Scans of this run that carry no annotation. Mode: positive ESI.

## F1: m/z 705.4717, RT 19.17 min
x: 129.983 intensity: 4
x: 216.924 intensity: 6
x: 217.942 intensity: 7
x: 222.140 intensity: 5
x: 226.950 intensity: 10
x: 261.134 intensity: 4
x: 265.966 intensity: 5
x: 285.085 intensity: 4
x: 289.054 intensity: 4
x: 305.184 intensity: 4
x: 340.143 intensity: 4
x: 362.927 intensity: 14
x: 363.936 intensity: 4
x: 385.216 intensity: 4
x: 409.768 intensity: 4
x: 430.911 intensity: 13
x: 437.176 intensity: 5
x: 498.894 intensity: 4
x: 507.140 intensity: 4
x: 522.853 intensity: 4
x: 566.878 intensity: 14
x: 573.832 intensity: 4
x: 660.163 intensity: 4
x: 672.429 intensity: 5
x: 702.863 intensity: 8
x: 703.494 intensity: 6
x: 703.956 intensity: 4
x: 705.475 intensity: 100

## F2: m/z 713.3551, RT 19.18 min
x: 128.997 intensity: 9
x: 158.963 intensity: 39
x: 163.150 intensity: 9
x: 173.072 intensity: 8
x: 209.055 intensity: 9
x: 226.079 intensity: 9
x: 226.949 intensity: 100
x: 227.952 intensity: 9
x: 249.179 intensity: 11
x: 271.191 intensity: 8
x: 293.217 intensity: 9
x: 305.152 intensity: 8
x: 369.210 intensity: 7
x: 371.160 intensity: 8
x: 395.210 intensity: 8
x: 439.202 intensity: 8
x: 460.374 intensity: 10
x: 461.434 intensity: 10
x: 470.348 intensity: 9
x: 498.886 intensity: 10
x: 573.384 intensity: 10
x: 598.366 intensity: 8
x: 643.529 intensity: 8
x: 647.432 intensity: 8
x: 692.145 intensity: 8
x: 710.153 intensity: 8
x: 711.156 intensity: 10
x: 711.219 intensity: 9

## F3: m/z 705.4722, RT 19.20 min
x: 159.116 intensity: 9
x: 162.980 intensity: 8
x: 163.140 intensity: 8
x: 200.947 intensity: 9
x: 216.982 intensity: 10
x: 226.946 intensity: 29
x: 228.955 intensity: 9
x: 236.993 intensity: 9
x: 238.125 intensity: 8
x: 261.135 intensity: 9
x: 299.067 intensity: 12
x: 301.216 intensity: 8
x: 328.210 intensity: 8
x: 337.239 intensity: 9
x: 365.156 intensity: 9
x: 371.098 intensity: 8
x: 376.268 intensity: 8
x: 420.898 intensity: 8
x: 430.915 intensity: 21
x: 445.314 intensity: 8
x: 448.840 intensity: 10
x: 469.930 intensity: 8
x: 479.430 intensity: 11
x: 597.544 intensity: 8
x: 621.994 intensity: 8
x: 702.610 intensity: 9
x: 703.610 intensity: 11
x: 705.475 intensity: 100

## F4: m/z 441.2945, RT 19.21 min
x: 109.101 intensity: 6
x: 123.119 intensity: 6
x: 138.061 intensity: 7
x: 161.020 intensity: 6
x: 173.080 intensity: 6
x: 173.119 intensity: 6
x: 239.227 intensity: 6
x: 257.115 intensity: 7
x: 319.230 intensity: 5
x: 356.785 intensity: 6
x: 369.238 intensity: 6
x: 371.160 intensity: 5
x: 371.206 intensity: 6
x: 385.233 intensity: 7
x: 385.999 intensity: 5
x: 389.165 intensity: 5
x: 394.484 intensity: 5
x: 398.292 intensity: 6
x: 402.278 intensity: 5
x: 422.359 intensity: 7
x: 431.071 intensity: 7
x: 437.242 intensity: 6
x: 438.235 intensity: 9
x: 439.251 intensity: 18
x: 439.282 intensity: 11
x: 439.364 intensity: 6
x: 439.776 intensity: 6
x: 441.299 intensity: 100

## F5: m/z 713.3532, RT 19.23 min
x: 51.048 intensity: 9
x: 82.949 intensity: 8
x: 129.987 intensity: 12
x: 158.964 intensity: 16
x: 210.070 intensity: 8
x: 217.050 intensity: 8
x: 226.952 intensity: 100
x: 227.948 intensity: 8
x: 260.117 intensity: 9
x: 266.174 intensity: 8
x: 324.393 intensity: 9
x: 356.773 intensity: 9
x: 427.261 intensity: 9
x: 430.901 intensity: 8
x: 433.309 intensity: 8
x: 439.859 intensity: 10
x: 443.880 intensity: 8
x: 507.321 intensity: 8
x: 540.380 intensity: 9
x: 576.927 intensity: 9
x: 679.435 intensity: 8
x: 679.923 intensity: 8
x: 710.148 intensity: 17
x: 710.802 intensity: 7
x: 711.139 intensity: 19
x: 711.530 intensity: 15
x: 711.668 intensity: 13
x: 713.361 intensity: 7

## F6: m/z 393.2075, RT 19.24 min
x: 97.972 intensity: 3
x: 98.932 intensity: 3
x: 98.984 intensity: 2
x: 145.101 intensity: 3
x: 153.032 intensity: 2
x: 158.959 intensity: 2
x: 179.173 intensity: 3
x: 209.084 intensity: 3
x: 263.253 intensity: 3
x: 267.263 intensity: 2
x: 304.229 intensity: 2
x: 327.227 intensity: 16
x: 332.900 intensity: 3
x: 340.761 intensity: 3
x: 362.919 intensity: 3
x: 390.333 intensity: 2
x: 391.205 intensity: 5
x: 391.256 intensity: 2
x: 391.334 intensity: 3
x: 393.209 intensity: 100

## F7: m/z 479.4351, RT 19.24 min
x: 135.074 intensity: 11
x: 198.779 intensity: 11
x: 200.069 intensity: 9
x: 209.107 intensity: 10
x: 217.104 intensity: 12
x: 225.141 intensity: 10
x: 261.142 intensity: 8
x: 265.953 intensity: 8
x: 285.260 intensity: 9
x: 310.892 intensity: 8
x: 312.832 intensity: 8
x: 319.293 intensity: 9
x: 321.325 intensity: 27
x: 322.326 intensity: 10
x: 330.381 intensity: 10
x: 342.008 intensity: 8
x: 417.268 intensity: 8
x: 421.363 intensity: 24
x: 441.149 intensity: 8
x: 441.295 intensity: 15
x: 442.305 intensity: 13
x: 447.716 intensity: 12
x: 459.223 intensity: 8
x: 461.429 intensity: 32
x: 462.428 intensity: 18
x: 477.261 intensity: 10
x: 477.386 intensity: 9
x: 479.436 intensity: 100

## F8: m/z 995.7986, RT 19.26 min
x: 149.128 intensity: 14
x: 216.212 intensity: 11
x: 217.103 intensity: 14
x: 217.201 intensity: 10
x: 226.951 intensity: 31
x: 306.897 intensity: 17
x: 362.923 intensity: 13
x: 369.353 intensity: 11
x: 370.201 intensity: 11
x: 396.910 intensity: 12
x: 407.777 intensity: 10
x: 409.386 intensity: 11
x: 437.191 intensity: 12
x: 439.879 intensity: 11
x: 449.379 intensity: 42
x: 450.376 intensity: 14
x: 467.377 intensity: 22
x: 468.386 intensity: 16
x: 508.999 intensity: 10
x: 509.236 intensity: 11
x: 509.399 intensity: 100
x: 510.402 intensity: 47
x: 510.451 intensity: 10
x: 511.160 intensity: 10
x: 511.406 intensity: 19
x: 527.406 intensity: 61
x: 528.410 intensity: 35
x: 529.411 intensity: 12

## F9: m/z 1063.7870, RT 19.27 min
x: 158.963 intensity: 11
x: 226.954 intensity: 11
x: 265.963 intensity: 6
x: 280.940 intensity: 8
x: 402.014 intensity: 5
x: 450.385 intensity: 5
x: 458.306 intensity: 5
x: 473.024 intensity: 5
x: 507.140 intensity: 5
x: 509.400 intensity: 9
x: 521.398 intensity: 5
x: 541.203 intensity: 5
x: 574.457 intensity: 5
x: 576.131 intensity: 6
x: 577.261 intensity: 6
x: 577.309 intensity: 6
x: 577.383 intensity: 100
x: 578.381 intensity: 46
x: 579.156 intensity: 5
x: 579.381 intensity: 6
x: 579.410 intensity: 7
x: 581.427 intensity: 6
x: 634.892 intensity: 6
x: 699.464 intensity: 6
x: 726.600 intensity: 5
x: 929.576 intensity: 5
x: 1063.781 intensity: 8
x: 1063.801 intensity: 10

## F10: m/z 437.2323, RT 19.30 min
x: 137.923 intensity: 7
x: 171.805 intensity: 5
x: 184.909 intensity: 5
x: 207.181 intensity: 6
x: 208.874 intensity: 5
x: 217.100 intensity: 7
x: 226.961 intensity: 7
x: 256.260 intensity: 6
x: 301.300 intensity: 6
x: 312.671 intensity: 5
x: 315.161 intensity: 6
x: 315.303 intensity: 5
x: 320.864 intensity: 5
x: 321.324 intensity: 6
x: 334.318 intensity: 5
x: 357.354 intensity: 16
x: 359.349 intensity: 5
x: 367.198 intensity: 6
x: 376.362 intensity: 6
x: 385.280 intensity: 6
x: 400.261 intensity: 5
x: 424.185 intensity: 5
x: 434.254 intensity: 6
x: 434.329 intensity: 5
x: 435.242 intensity: 5
x: 435.300 intensity: 5
x: 435.347 intensity: 8
x: 437.237 intensity: 100

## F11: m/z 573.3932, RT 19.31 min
x: 90.971 intensity: 10
x: 112.067 intensity: 8
x: 151.972 intensity: 8
x: 185.115 intensity: 9
x: 216.043 intensity: 12
x: 217.124 intensity: 9
x: 236.137 intensity: 8
x: 301.203 intensity: 7
x: 321.132 intensity: 10
x: 372.161 intensity: 9
x: 388.871 intensity: 8
x: 395.136 intensity: 7
x: 437.233 intensity: 17
x: 439.148 intensity: 7
x: 441.302 intensity: 7
x: 445.315 intensity: 7
x: 509.383 intensity: 11
x: 527.247 intensity: 9
x: 527.393 intensity: 10
x: 549.626 intensity: 8
x: 559.120 intensity: 9
x: 570.313 intensity: 8
x: 570.349 intensity: 9
x: 570.829 intensity: 7
x: 571.364 intensity: 8
x: 571.416 intensity: 8
x: 571.476 intensity: 7
x: 573.397 intensity: 100

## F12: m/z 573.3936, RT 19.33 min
x: 72.105 intensity: 6
x: 156.135 intensity: 6
x: 158.956 intensity: 6
x: 174.942 intensity: 6
x: 177.131 intensity: 7
x: 226.940 intensity: 7
x: 236.137 intensity: 7
x: 281.161 intensity: 7
x: 285.254 intensity: 6
x: 301.165 intensity: 8
x: 344.897 intensity: 6
x: 362.917 intensity: 6
x: 364.112 intensity: 8
x: 371.161 intensity: 7
x: 377.186 intensity: 6
x: 407.220 intensity: 8
x: 438.192 intensity: 6
x: 441.295 intensity: 9
x: 507.003 intensity: 6
x: 507.187 intensity: 6
x: 519.570 intensity: 6
x: 520.428 intensity: 6
x: 531.314 intensity: 6
x: 540.881 intensity: 8
x: 571.044 intensity: 7
x: 571.415 intensity: 13
x: 571.891 intensity: 6
x: 573.397 intensity: 100

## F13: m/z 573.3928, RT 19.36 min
x: 158.963 intensity: 9
x: 173.077 intensity: 6
x: 177.070 intensity: 5
x: 184.888 intensity: 6
x: 189.025 intensity: 5
x: 193.130 intensity: 6
x: 216.928 intensity: 5
x: 226.949 intensity: 5
x: 227.742 intensity: 5
x: 228.957 intensity: 5
x: 236.135 intensity: 10
x: 237.141 intensity: 6
x: 289.926 intensity: 5
x: 338.155 intensity: 5
x: 371.180 intensity: 5
x: 438.188 intensity: 5
x: 441.295 intensity: 10
x: 457.857 intensity: 5
x: 488.114 intensity: 5
x: 499.361 intensity: 5
x: 500.077 intensity: 5
x: 507.126 intensity: 12
x: 543.059 intensity: 5
x: 545.809 intensity: 7
x: 567.915 intensity: 5
x: 570.498 intensity: 6
x: 571.399 intensity: 5
x: 573.396 intensity: 100

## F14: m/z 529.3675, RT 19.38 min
x: 131.118 intensity: 8
x: 160.993 intensity: 8
x: 167.003 intensity: 8
x: 187.071 intensity: 9
x: 191.171 intensity: 9
x: 226.965 intensity: 20
x: 243.762 intensity: 7
x: 282.274 intensity: 11
x: 287.971 intensity: 8
x: 325.007 intensity: 10
x: 329.237 intensity: 8
x: 371.150 intensity: 8
x: 393.207 intensity: 11
x: 394.256 intensity: 7
x: 394.964 intensity: 7
x: 397.420 intensity: 8
x: 405.135 intensity: 9
x: 430.915 intensity: 8
x: 464.246 intensity: 9
x: 481.388 intensity: 9
x: 486.941 intensity: 8
x: 487.354 intensity: 8
x: 509.342 intensity: 8
x: 521.147 intensity: 8
x: 526.431 intensity: 8
x: 526.842 intensity: 9
x: 527.407 intensity: 14
x: 529.369 intensity: 100

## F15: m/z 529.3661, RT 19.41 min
x: 137.081 intensity: 7
x: 144.084 intensity: 5
x: 165.161 intensity: 5
x: 170.155 intensity: 5
x: 209.117 intensity: 6
x: 226.954 intensity: 8
x: 244.232 intensity: 5
x: 270.963 intensity: 5
x: 284.257 intensity: 4
x: 309.152 intensity: 5
x: 362.909 intensity: 5
x: 378.955 intensity: 5
x: 393.219 intensity: 5
x: 401.278 intensity: 5
x: 420.881 intensity: 5
x: 456.333 intensity: 5
x: 487.344 intensity: 6
x: 496.368 intensity: 4
x: 509.397 intensity: 11
x: 513.452 intensity: 5
x: 525.859 intensity: 5
x: 526.326 intensity: 6
x: 526.829 intensity: 5
x: 527.285 intensity: 5
x: 527.340 intensity: 6
x: 527.397 intensity: 6
x: 527.495 intensity: 5
x: 529.371 intensity: 100

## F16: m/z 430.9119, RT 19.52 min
x: 66.066 intensity: 7
x: 127.148 intensity: 7
x: 150.838 intensity: 8
x: 158.964 intensity: 21
x: 169.978 intensity: 6
x: 185.055 intensity: 8
x: 219.980 intensity: 6
x: 224.989 intensity: 6
x: 226.918 intensity: 7
x: 226.950 intensity: 100
x: 227.954 intensity: 7
x: 228.227 intensity: 6
x: 230.990 intensity: 7
x: 232.979 intensity: 7
x: 287.824 intensity: 8
x: 291.893 intensity: 7
x: 294.938 intensity: 13
x: 304.965 intensity: 6
x: 331.272 intensity: 9
x: 346.920 intensity: 8
x: 362.922 intensity: 14
x: 363.251 intensity: 8
x: 364.243 intensity: 7
x: 367.148 intensity: 6
x: 371.232 intensity: 6
x: 428.296 intensity: 6
x: 428.340 intensity: 7
x: 429.317 intensity: 13

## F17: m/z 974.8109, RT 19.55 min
x: 152.945 intensity: 11
x: 158.961 intensity: 12
x: 226.950 intensity: 100
x: 230.981 intensity: 10
x: 294.935 intensity: 12
x: 362.919 intensity: 12
x: 430.905 intensity: 23
x: 437.191 intensity: 10
x: 441.281 intensity: 18
x: 454.887 intensity: 11
x: 463.875 intensity: 10
x: 515.331 intensity: 10
x: 559.517 intensity: 11
x: 566.881 intensity: 18
x: 625.549 intensity: 10
x: 634.891 intensity: 11
x: 634.932 intensity: 11
x: 673.909 intensity: 10
x: 685.944 intensity: 11
x: 702.860 intensity: 11
x: 750.905 intensity: 10
x: 770.844 intensity: 19
x: 776.503 intensity: 11
x: 803.127 intensity: 10
x: 843.408 intensity: 10
x: 868.317 intensity: 10
x: 970.594 intensity: 10
x: 974.810 intensity: 12

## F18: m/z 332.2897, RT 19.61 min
x: 77.921 intensity: 15
x: 119.123 intensity: 10
x: 129.990 intensity: 20
x: 147.003 intensity: 11
x: 197.966 intensity: 9
x: 261.119 intensity: 8
x: 264.009 intensity: 9
x: 265.955 intensity: 14
x: 270.962 intensity: 9
x: 286.333 intensity: 10
x: 289.145 intensity: 9
x: 291.098 intensity: 10
x: 314.164 intensity: 11
x: 330.162 intensity: 13
x: 330.341 intensity: 12
x: 332.291 intensity: 100

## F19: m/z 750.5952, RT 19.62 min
x: 129.987 intensity: 7
x: 145.811 intensity: 8
x: 214.850 intensity: 7
x: 217.082 intensity: 7
x: 217.106 intensity: 7
x: 226.948 intensity: 14
x: 228.200 intensity: 8
x: 236.188 intensity: 7
x: 263.127 intensity: 8
x: 265.961 intensity: 8
x: 270.976 intensity: 12
x: 300.981 intensity: 7
x: 315.161 intensity: 7
x: 332.296 intensity: 15
x: 333.968 intensity: 8
x: 343.061 intensity: 8
x: 345.317 intensity: 8
x: 369.206 intensity: 7
x: 389.816 intensity: 7
x: 441.296 intensity: 100
x: 442.297 intensity: 46
x: 474.942 intensity: 7
x: 481.311 intensity: 8
x: 482.333 intensity: 8
x: 498.908 intensity: 10
x: 605.795 intensity: 7
x: 746.472 intensity: 7
x: 746.597 intensity: 7

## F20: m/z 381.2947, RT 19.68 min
x: 158.965 intensity: 61
x: 173.079 intensity: 81
x: 174.953 intensity: 68
x: 217.120 intensity: 65
x: 266.852 intensity: 84
x: 314.153 intensity: 61
x: 321.138 intensity: 68
x: 324.123 intensity: 100
x: 349.755 intensity: 63
x: 361.260 intensity: 63
x: 379.198 intensity: 49
x: 379.237 intensity: 79

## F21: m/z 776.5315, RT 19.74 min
x: 100.100 intensity: 19
x: 147.987 intensity: 17
x: 153.125 intensity: 19
x: 158.965 intensity: 18
x: 216.915 intensity: 15
x: 226.950 intensity: 100
x: 242.926 intensity: 20
x: 244.081 intensity: 19
x: 279.158 intensity: 18
x: 286.913 intensity: 16
x: 294.938 intensity: 21
x: 301.223 intensity: 15
x: 312.259 intensity: 16
x: 362.260 intensity: 17
x: 362.923 intensity: 16
x: 373.133 intensity: 24
x: 430.909 intensity: 29
x: 441.291 intensity: 22
x: 474.315 intensity: 16
x: 495.286 intensity: 41
x: 521.304 intensity: 37
x: 613.491 intensity: 21
x: 619.693 intensity: 16
x: 644.512 intensity: 19
x: 709.788 intensity: 16
x: 773.605 intensity: 20
x: 773.682 intensity: 17
x: 776.527 intensity: 74

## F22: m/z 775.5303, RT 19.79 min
x: 130.160 intensity: 9
x: 158.963 intensity: 12
x: 160.964 intensity: 11
x: 226.950 intensity: 25
x: 243.932 intensity: 9
x: 266.964 intensity: 11
x: 298.914 intensity: 9
x: 316.756 intensity: 9
x: 362.922 intensity: 11
x: 401.931 intensity: 13
x: 415.661 intensity: 9
x: 420.270 intensity: 11
x: 431.894 intensity: 9
x: 441.294 intensity: 11
x: 495.293 intensity: 13
x: 496.296 intensity: 17
x: 497.307 intensity: 9
x: 498.894 intensity: 14
x: 504.917 intensity: 10
x: 521.299 intensity: 16
x: 556.888 intensity: 9
x: 619.566 intensity: 9
x: 636.896 intensity: 10
x: 663.453 intensity: 10
x: 755.605 intensity: 10
x: 756.738 intensity: 9
x: 773.737 intensity: 9
x: 775.532 intensity: 100

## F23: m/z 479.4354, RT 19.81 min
x: 105.966 intensity: 8
x: 125.106 intensity: 9
x: 129.980 intensity: 10
x: 225.134 intensity: 13
x: 311.924 intensity: 8
x: 315.254 intensity: 8
x: 321.324 intensity: 22
x: 322.315 intensity: 9
x: 347.023 intensity: 7
x: 352.129 intensity: 8
x: 359.246 intensity: 8
x: 394.205 intensity: 11
x: 409.284 intensity: 8
x: 413.215 intensity: 9
x: 416.089 intensity: 8
x: 417.291 intensity: 8
x: 421.355 intensity: 27
x: 423.380 intensity: 8
x: 439.031 intensity: 11
x: 441.294 intensity: 55
x: 442.306 intensity: 14
x: 458.897 intensity: 8
x: 461.424 intensity: 41
x: 462.426 intensity: 36
x: 477.301 intensity: 8
x: 477.405 intensity: 8
x: 477.914 intensity: 10
x: 479.435 intensity: 100

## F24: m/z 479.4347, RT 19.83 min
x: 88.924 intensity: 7
x: 106.951 intensity: 8
x: 113.967 intensity: 7
x: 116.969 intensity: 10
x: 121.110 intensity: 9
x: 125.103 intensity: 7
x: 210.930 intensity: 8
x: 217.105 intensity: 7
x: 225.144 intensity: 11
x: 279.021 intensity: 7
x: 283.926 intensity: 7
x: 321.327 intensity: 37
x: 322.332 intensity: 8
x: 385.122 intensity: 7
x: 402.308 intensity: 8
x: 415.237 intensity: 7
x: 421.353 intensity: 26
x: 422.367 intensity: 9
x: 430.272 intensity: 9
x: 441.293 intensity: 53
x: 442.290 intensity: 15
x: 458.067 intensity: 8
x: 461.429 intensity: 38
x: 463.431 intensity: 11
x: 471.946 intensity: 7
x: 476.791 intensity: 7
x: 477.425 intensity: 17
x: 479.439 intensity: 100

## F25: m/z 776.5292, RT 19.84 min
x: 147.116 intensity: 16
x: 148.821 intensity: 13
x: 158.963 intensity: 30
x: 186.167 intensity: 13
x: 226.948 intensity: 32
x: 227.947 intensity: 17
x: 227.968 intensity: 14
x: 243.083 intensity: 14
x: 265.962 intensity: 14
x: 294.292 intensity: 14
x: 294.937 intensity: 13
x: 299.129 intensity: 15
x: 338.299 intensity: 13
x: 362.919 intensity: 20
x: 363.928 intensity: 16
x: 369.871 intensity: 15
x: 371.179 intensity: 17
x: 440.175 intensity: 18
x: 495.289 intensity: 26
x: 497.296 intensity: 13
x: 521.311 intensity: 24
x: 522.304 intensity: 20
x: 705.503 intensity: 13
x: 732.566 intensity: 15
x: 758.659 intensity: 13
x: 770.849 intensity: 15
x: 773.600 intensity: 13
x: 776.527 intensity: 100

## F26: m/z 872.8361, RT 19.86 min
x: 158.965 intensity: 13
x: 217.112 intensity: 12
x: 226.952 intensity: 100
x: 242.929 intensity: 11
x: 265.965 intensity: 17
x: 362.928 intensity: 21
x: 385.321 intensity: 11
x: 401.959 intensity: 12
x: 406.977 intensity: 10
x: 420.110 intensity: 14
x: 430.911 intensity: 17
x: 437.885 intensity: 10
x: 441.302 intensity: 24
x: 447.896 intensity: 11
x: 455.272 intensity: 16
x: 455.320 intensity: 22
x: 456.298 intensity: 10
x: 458.271 intensity: 16
x: 459.286 intensity: 10
x: 461.422 intensity: 12
x: 508.383 intensity: 13
x: 571.380 intensity: 11
x: 663.344 intensity: 10
x: 733.091 intensity: 10
x: 739.182 intensity: 11
x: 804.559 intensity: 11
x: 835.790 intensity: 11
x: 868.767 intensity: 14

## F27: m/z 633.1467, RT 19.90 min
x: 117.903 intensity: 2
x: 158.962 intensity: 13
x: 159.960 intensity: 3
x: 226.878 intensity: 3
x: 226.950 intensity: 31
x: 243.079 intensity: 3
x: 268.007 intensity: 3
x: 301.145 intensity: 4
x: 303.877 intensity: 3
x: 320.370 intensity: 3
x: 362.922 intensity: 15
x: 363.929 intensity: 4
x: 373.081 intensity: 4
x: 422.892 intensity: 3
x: 430.915 intensity: 18
x: 446.123 intensity: 3
x: 450.907 intensity: 3
x: 483.293 intensity: 3
x: 498.893 intensity: 9
x: 505.324 intensity: 3
x: 566.883 intensity: 4
x: 592.846 intensity: 3
x: 598.413 intensity: 3
x: 605.562 intensity: 3
x: 630.174 intensity: 3
x: 631.297 intensity: 3
x: 631.436 intensity: 9
x: 633.147 intensity: 100

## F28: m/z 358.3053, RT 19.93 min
x: 107.083 intensity: 10
x: 127.989 intensity: 10
x: 278.167 intensity: 10
x: 290.982 intensity: 9
x: 315.160 intensity: 9
x: 315.209 intensity: 9
x: 344.792 intensity: 8
x: 354.018 intensity: 7
x: 358.307 intensity: 100

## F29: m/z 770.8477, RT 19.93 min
x: 90.975 intensity: 10
x: 121.902 intensity: 10
x: 152.884 intensity: 9
x: 158.965 intensity: 43
x: 206.994 intensity: 9
x: 217.106 intensity: 12
x: 226.950 intensity: 100
x: 229.007 intensity: 11
x: 294.933 intensity: 12
x: 330.189 intensity: 9
x: 331.228 intensity: 10
x: 362.924 intensity: 38
x: 430.917 intensity: 51
x: 434.419 intensity: 9
x: 441.302 intensity: 10
x: 463.210 intensity: 9
x: 496.289 intensity: 10
x: 498.900 intensity: 58
x: 511.884 intensity: 12
x: 521.293 intensity: 11
x: 566.882 intensity: 59
x: 567.916 intensity: 14
x: 605.897 intensity: 11
x: 633.153 intensity: 22
x: 634.882 intensity: 20
x: 635.147 intensity: 16
x: 636.889 intensity: 11
x: 702.851 intensity: 13

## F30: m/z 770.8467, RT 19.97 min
x: 88.089 intensity: 11
x: 107.053 intensity: 11
x: 112.888 intensity: 10
x: 158.964 intensity: 38
x: 211.176 intensity: 10
x: 226.814 intensity: 10
x: 226.951 intensity: 100
x: 227.959 intensity: 18
x: 276.951 intensity: 10
x: 294.934 intensity: 19
x: 362.928 intensity: 31
x: 363.952 intensity: 10
x: 366.902 intensity: 10
x: 401.927 intensity: 9
x: 430.917 intensity: 82
x: 431.904 intensity: 22
x: 439.721 intensity: 10
x: 473.290 intensity: 10
x: 498.904 intensity: 35
x: 566.887 intensity: 48
x: 633.143 intensity: 18
x: 634.882 intensity: 20
x: 635.869 intensity: 10
x: 636.870 intensity: 10
x: 702.843 intensity: 16
x: 711.652 intensity: 10
x: 767.551 intensity: 9
x: 768.675 intensity: 16

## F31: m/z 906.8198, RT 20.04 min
x: 73.989 intensity: 11
x: 158.961 intensity: 19
x: 226.949 intensity: 100
x: 284.923 intensity: 9
x: 294.942 intensity: 18
x: 311.945 intensity: 9
x: 362.926 intensity: 30
x: 380.915 intensity: 8
x: 420.881 intensity: 12
x: 430.913 intensity: 9
x: 437.881 intensity: 9
x: 466.728 intensity: 8
x: 492.376 intensity: 8
x: 498.897 intensity: 34
x: 509.980 intensity: 9
x: 566.882 intensity: 12
x: 570.869 intensity: 9
x: 589.227 intensity: 8
x: 633.967 intensity: 9
x: 634.869 intensity: 22
x: 642.884 intensity: 8
x: 702.855 intensity: 18
x: 703.882 intensity: 9
x: 770.847 intensity: 25
x: 772.749 intensity: 8
x: 834.820 intensity: 8
x: 838.801 intensity: 11
x: 885.825 intensity: 10

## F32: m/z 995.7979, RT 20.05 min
x: 106.947 intensity: 5
x: 172.213 intensity: 6
x: 197.003 intensity: 6
x: 226.949 intensity: 21
x: 233.069 intensity: 6
x: 265.955 intensity: 6
x: 267.073 intensity: 7
x: 362.916 intensity: 10
x: 378.893 intensity: 6
x: 415.951 intensity: 5
x: 430.912 intensity: 9
x: 441.284 intensity: 5
x: 481.135 intensity: 5
x: 487.942 intensity: 5
x: 505.153 intensity: 6
x: 509.394 intensity: 100
x: 510.294 intensity: 5
x: 510.401 intensity: 40
x: 560.512 intensity: 5
x: 634.890 intensity: 7
x: 643.106 intensity: 6
x: 741.865 intensity: 5
x: 812.492 intensity: 5
x: 817.822 intensity: 5
x: 855.843 intensity: 5
x: 867.803 intensity: 5
x: 903.327 intensity: 6
x: 995.798 intensity: 10

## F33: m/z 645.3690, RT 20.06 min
x: 100.093 intensity: 9
x: 158.964 intensity: 23
x: 174.941 intensity: 10
x: 197.982 intensity: 10
x: 219.213 intensity: 11
x: 226.946 intensity: 17
x: 242.927 intensity: 12
x: 310.842 intensity: 9
x: 334.954 intensity: 11
x: 362.932 intensity: 17
x: 370.905 intensity: 10
x: 401.940 intensity: 10
x: 426.144 intensity: 10
x: 434.733 intensity: 10
x: 438.193 intensity: 9
x: 440.015 intensity: 13
x: 442.863 intensity: 13
x: 447.907 intensity: 9
x: 509.393 intensity: 100
x: 510.396 intensity: 69
x: 511.404 intensity: 13
x: 512.383 intensity: 11
x: 513.929 intensity: 10
x: 576.145 intensity: 9
x: 577.412 intensity: 10
x: 579.533 intensity: 10
x: 642.445 intensity: 10
x: 645.372 intensity: 14

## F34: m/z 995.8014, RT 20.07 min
x: 75.933 intensity: 6
x: 158.965 intensity: 5
x: 226.952 intensity: 18
x: 249.945 intensity: 6
x: 362.938 intensity: 9
x: 369.197 intensity: 6
x: 378.913 intensity: 6
x: 401.929 intensity: 5
x: 409.375 intensity: 8
x: 414.778 intensity: 6
x: 430.908 intensity: 6
x: 437.114 intensity: 5
x: 437.185 intensity: 6
x: 449.366 intensity: 8
x: 509.392 intensity: 100
x: 510.398 intensity: 27
x: 510.856 intensity: 5
x: 511.402 intensity: 9
x: 512.397 intensity: 7
x: 512.991 intensity: 6
x: 532.949 intensity: 5
x: 580.837 intensity: 5
x: 641.154 intensity: 9
x: 749.828 intensity: 6
x: 860.916 intensity: 5
x: 942.818 intensity: 6
x: 962.284 intensity: 5
x: 995.807 intensity: 16

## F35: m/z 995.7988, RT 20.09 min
x: 91.052 intensity: 4
x: 158.963 intensity: 4
x: 161.029 intensity: 4
x: 223.248 intensity: 4
x: 226.953 intensity: 9
x: 242.924 intensity: 4
x: 296.941 intensity: 4
x: 300.991 intensity: 4
x: 362.923 intensity: 8
x: 369.191 intensity: 4
x: 372.725 intensity: 4
x: 404.908 intensity: 4
x: 409.381 intensity: 4
x: 442.308 intensity: 4
x: 446.891 intensity: 5
x: 447.920 intensity: 6
x: 458.118 intensity: 4
x: 468.378 intensity: 4
x: 478.264 intensity: 4
x: 509.396 intensity: 100
x: 510.398 intensity: 25
x: 511.407 intensity: 7
x: 512.413 intensity: 9
x: 514.875 intensity: 4
x: 524.843 intensity: 6
x: 527.406 intensity: 5
x: 926.611 intensity: 4
x: 995.798 intensity: 8

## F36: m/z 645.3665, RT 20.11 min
x: 90.980 intensity: 7
x: 158.964 intensity: 42
x: 164.149 intensity: 8
x: 166.976 intensity: 7
x: 175.144 intensity: 8
x: 189.161 intensity: 9
x: 203.181 intensity: 9
x: 205.197 intensity: 7
x: 218.925 intensity: 8
x: 226.951 intensity: 9
x: 245.228 intensity: 7
x: 270.975 intensity: 8
x: 271.247 intensity: 10
x: 298.878 intensity: 9
x: 311.039 intensity: 7
x: 353.319 intensity: 8
x: 362.950 intensity: 10
x: 374.869 intensity: 11
x: 444.957 intensity: 9
x: 502.909 intensity: 8
x: 507.921 intensity: 7
x: 509.397 intensity: 100
x: 510.141 intensity: 7
x: 510.407 intensity: 40
x: 511.394 intensity: 12
x: 512.853 intensity: 8
x: 577.381 intensity: 8
x: 645.374 intensity: 19

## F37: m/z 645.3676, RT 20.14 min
x: 65.012 intensity: 8
x: 90.974 intensity: 7
x: 123.116 intensity: 8
x: 135.113 intensity: 6
x: 158.965 intensity: 46
x: 161.131 intensity: 7
x: 178.165 intensity: 6
x: 226.947 intensity: 10
x: 227.996 intensity: 7
x: 238.900 intensity: 7
x: 248.005 intensity: 7
x: 302.194 intensity: 8
x: 308.888 intensity: 6
x: 353.330 intensity: 7
x: 379.934 intensity: 6
x: 434.316 intensity: 7
x: 442.863 intensity: 7
x: 449.397 intensity: 7
x: 507.127 intensity: 8
x: 509.394 intensity: 100
x: 510.395 intensity: 23
x: 511.405 intensity: 7
x: 512.380 intensity: 7
x: 634.862 intensity: 6
x: 642.543 intensity: 7
x: 643.360 intensity: 7
x: 643.568 intensity: 7
x: 645.373 intensity: 10

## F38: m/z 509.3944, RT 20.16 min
x: 109.099 intensity: 2
x: 110.137 intensity: 3
x: 124.121 intensity: 3
x: 135.114 intensity: 3
x: 149.129 intensity: 4
x: 161.129 intensity: 3
x: 163.145 intensity: 5
x: 177.155 intensity: 4
x: 190.164 intensity: 2
x: 191.182 intensity: 3
x: 191.203 intensity: 3
x: 203.179 intensity: 4
x: 217.192 intensity: 3
x: 264.902 intensity: 3
x: 274.261 intensity: 2
x: 277.992 intensity: 3
x: 304.894 intensity: 4
x: 304.968 intensity: 3
x: 306.888 intensity: 3
x: 308.692 intensity: 2
x: 427.391 intensity: 3
x: 441.294 intensity: 7
x: 442.295 intensity: 3
x: 443.095 intensity: 2
x: 445.272 intensity: 3
x: 450.372 intensity: 3
x: 507.377 intensity: 3
x: 509.396 intensity: 100

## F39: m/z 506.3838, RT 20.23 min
x: 98.873 intensity: 21
x: 137.129 intensity: 20
x: 147.117 intensity: 18
x: 149.129 intensity: 19
x: 150.135 intensity: 19
x: 151.142 intensity: 18
x: 163.146 intensity: 17
x: 177.162 intensity: 17
x: 191.182 intensity: 19
x: 217.193 intensity: 25
x: 231.211 intensity: 32
x: 232.930 intensity: 27
x: 242.951 intensity: 18
x: 245.221 intensity: 20
x: 271.240 intensity: 27
x: 273.257 intensity: 21
x: 288.923 intensity: 20
x: 318.945 intensity: 18
x: 359.217 intensity: 19
x: 369.390 intensity: 20
x: 394.942 intensity: 20
x: 403.332 intensity: 20
x: 409.383 intensity: 100
x: 410.385 intensity: 56
x: 427.392 intensity: 20
x: 437.799 intensity: 24
x: 442.987 intensity: 18
x: 504.441 intensity: 47

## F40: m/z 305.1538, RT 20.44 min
x: 51.939 intensity: 6
x: 114.027 intensity: 5
x: 139.028 intensity: 7
x: 144.868 intensity: 5
x: 146.844 intensity: 5
x: 151.025 intensity: 5
x: 153.809 intensity: 5
x: 161.131 intensity: 5
x: 161.874 intensity: 5
x: 172.868 intensity: 8
x: 174.873 intensity: 7
x: 190.005 intensity: 6
x: 190.872 intensity: 7
x: 191.014 intensity: 6
x: 192.889 intensity: 6
x: 194.859 intensity: 5
x: 203.868 intensity: 5
x: 204.861 intensity: 5
x: 208.879 intensity: 6
x: 215.906 intensity: 5
x: 216.878 intensity: 5
x: 234.876 intensity: 6
x: 235.870 intensity: 5
x: 262.859 intensity: 10
x: 263.864 intensity: 6
x: 280.866 intensity: 11
x: 282.852 intensity: 5
x: 305.156 intensity: 100

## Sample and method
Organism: Peltigera hymenina (lichen)
Mass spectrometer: maXis
Method: UHPLC C18, Maxis Q-TOF, positive ESI
Material: lichen surface scrape
Extract: 50:50 acetonitrile/water
Study: Peltigera sp Lichen Average Surface Scrape
MassIVE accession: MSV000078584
